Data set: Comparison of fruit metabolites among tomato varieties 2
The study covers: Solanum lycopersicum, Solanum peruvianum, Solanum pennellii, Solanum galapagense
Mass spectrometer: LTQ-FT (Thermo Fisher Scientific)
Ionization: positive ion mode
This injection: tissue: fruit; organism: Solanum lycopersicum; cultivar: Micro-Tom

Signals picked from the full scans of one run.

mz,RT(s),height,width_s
324.207,1080,1.1e4,29
424.200,1080,9.5e3,11
549.255,1080,8.8e3,9
379.039,1082,5.4e4,16
354.176,1082,4.2e4,8
337.149,1082,3.0e4,9
322.168,1082,2.3e4,8
198.185,1082,1.6e4,86
525.210,1082,1.2e4,8
1123.680,1082,1.0e4,24
1103.702,1082,9.2e3,22
377.042,1084,4.9e4,34
627.156,1084,1.5e4,8
195.088,1084,1.2e4,21
810.881,1084,8.1e3,41
1118.724,1086,2.2e4,26
1139.654,1086,1.1e4,11
556.205,1088,2.8e4,8
199.030,1088,9.6e3,43
540.604,1088,7.0e3,23
613.794,1091,2.3e4,8
142.098,1094,6.0e4,16
610.296,1094,8.9e3,21
143.118,1095,1.3e4,37
353.087,1095,1.2e4,12
812.423,1095,1.2e4,10
622.800,1097,6.9e4,8
266.233,1097,2.7e4,35
224.186,1097,1.1e4,29
642.150,1099,3.1e4,8
207.159,1099,1.2e4,16
597.183,1101,6.4e4,6
704.834,1101,4.6e4,10
142.098,1103,6.1e4,37
610.401,1103,2.3e4,10
1228.547,1103,1.5e4,10
235.185,1103,7.1e3,14
619.213,1107,3.9e4,14
387.203,1107,3.6e4,8
790.481,1109,3.8e4,13
295.103,1109,3.8e4,9
432.282,1112,3.8e4,7
325.114,1112,1.5e4,24
447.151,1116,7.7e4,9
355.103,1116,6.0e4,9
309.191,1116,4.4e4,9
294.264,1116,1.8e4,34
143.118,1116,1.3e4,9
447.144,1116,1.1e4,12
271.096,1122,3.3e4,8
610.274,1122,2.3e4,28
810.937,1122,9.4e3,42
451.124,1124,2.2e4,17
818.915,1124,1.4e4,14
597.172,1124,1.4e4,12
610.296,1124,8.1e3,10
1080.524,1126,6.2e4,6
142.098,1126,4.8e4,10
613.795,1126,3.2e4,8
266.233,1126,3.0e4,27
609.270,1128,6.2e4,30
236.184,1128,4.5e4,23
224.186,1128,1.3e4,47
391.285,1128,9.7e3,43
539.618,1128,9.5e3,8
810.900,1130,2.1e4,26
469.355,1130,1.7e4,36
541.282,1130,1.5e4,22
195.088,1130,1.1e4,33
1118.726,1132,1.7e4,24
818.414,1132,1.2e4,26
610.213,1132,7.2e3,27
613.177,1134,4.0e4,8
380.028,1134,1.9e4,21
382.029,1134,8.4e3,22
540.605,1134,7.3e3,8
353.141,1136,1.3e4,12
1432.665,1138,2.1e4,8
308.001,1138,1.2e4,20
324.207,1138,9.6e3,18
1103.705,1138,8.9e3,19
353.150,1138,8.1e3,15
376.046,1144,1.3e4,76
611.162,1144,1.1e4,7
1270.620,1146,5.1e4,8
409.244,1146,1.6e4,9
378.044,1148,8.4e3,42
142.098,1150,7.1e4,17
725.350,1150,6.2e4,6
1432.596,1150,4.1e4,8
378.040,1150,2.9e4,25
458.160,1150,1.7e4,8
304.249,1153,7.8e4,10
142.098,1153,6.3e4,21
377.043,1153,4.2e4,20
818.415,1153,1.8e4,6
635.798,1156,2.5e4,14
457.150,1156,1.2e4,23
195.088,1158,1.0e4,23
325.114,1159,1.7e4,20
198.186,1159,1.2e4,18
635.284,1159,7.2e3,18
854.088,1163,5.5e4,8
832.456,1163,2.0e4,12
619.216,1171,6.1e4,11
295.104,1171,6.1e4,15
637.310,1171,5.6e4,9
1272.052,1171,5.4e4,9
1108.578,1171,5.3e4,11
1271.719,1171,5.2e4,9
976.528,1171,5.0e4,11
458.162,1171,4.5e4,11
940.464,1171,4.2e4,9
635.766,1171,2.6e4,9
609.302,1171,2.0e4,25
1273.616,1173,7.0e4,11
848.052,1173,6.4e4,6
814.493,1173,5.3e4,9
636.287,1173,4.4e4,13
554.773,1173,2.9e4,8
811.925,1173,2.2e4,32
457.150,1173,2.0e4,17
652.395,1173,1.8e4,13
436.859,1175,3.8e4,15
644.824,1177,7.0e4,6
580.151,1179,2.9e4,8
1174.271,1179,2.0e4,8
394.332,1182,1.0e4,17
521.131,1184,4.9e4,8
376.034,1184,4.6e4,27
642.800,1184,3.8e4,8
683.185,1184,3.8e4,6
828.440,1184,3.5e4,10
581.190,1184,3.4e4,8
810.398,1184,1.9e4,12
557.129,1184,1.7e4,8
810.438,1184,1.4e4,18
1101.703,1186,2.5e4,27
610.217,1186,8.0e3,20
551.142,1188,6.6e4,12
236.184,1188,4.3e4,33
533.251,1188,2.0e4,14
381.036,1188,1.5e4,95
541.283,1188,1.2e4,17
207.159,1188,1.1e4,8
309.998,1188,1.1e4,17
490.230,1191,5.0e4,8
377.042,1191,4.4e4,22
606.366,1191,1.2e4,7
142.098,1192,6.1e4,14
469.355,1192,1.6e4,17
380.029,1192,1.3e4,35
380.038,1192,6.7e3,22
1050.556,1194,6.8e4,9
570.777,1194,6.1e4,7
534.293,1194,3.1e4,5
594.391,1194,1.2e4,7
599.217,1196,5.5e4,8
554.782,1196,3.6e4,7
652.408,1196,2.9e4,7
1198.403,1197,4.2e4,7
235.184,1197,1.0e4,10
811.926,1199,1.2e4,6
1067.555,1201,5.6e4,6
345.572,1204,1.9e4,9
376.045,1204,1.5e4,7
379.033,1204,8.9e3,27
1221.264,1206,6.3e4,9
611.121,1207,3.0e4,14
594.392,1207,2.6e4,7
1221.222,1207,2.2e4,7
594.404,1209,6.2e4,10
630.140,1209,2.2e4,9
224.186,1209,1.5e4,46
597.172,1211,4.4e4,9
243.117,1211,3.2e4,12
347.170,1213,6.0e4,7
435.130,1213,3.6e4,8
619.211,1213,2.6e4,10
235.183,1216,2.5e4,7
143.118,1216,8.9e3,10
449.109,1218,1.7e4,7
475.218,1218,1.4e4,9
810.882,1218,1.0e4,7
377.038,1218,9.4e3,100
324.208,1218,8.9e3,20
810.939,1218,8.6e3,24
395.192,1219,4.9e4,12
612.210,1219,1.0e4,7
540.948,1223,3.5e4,27
473.196,1225,5.6e4,9
249.206,1225,3.2e4,50
1106.543,1225,2.4e4,13
359.752,1227,1.2e4,13
142.098,1229,6.4e4,11
540.614,1229,4.0e4,55
435.124,1230,2.9e4,7
308.001,1230,1.3e4,39
1050.553,1232,5.6e4,7
599.199,1232,2.3e4,9
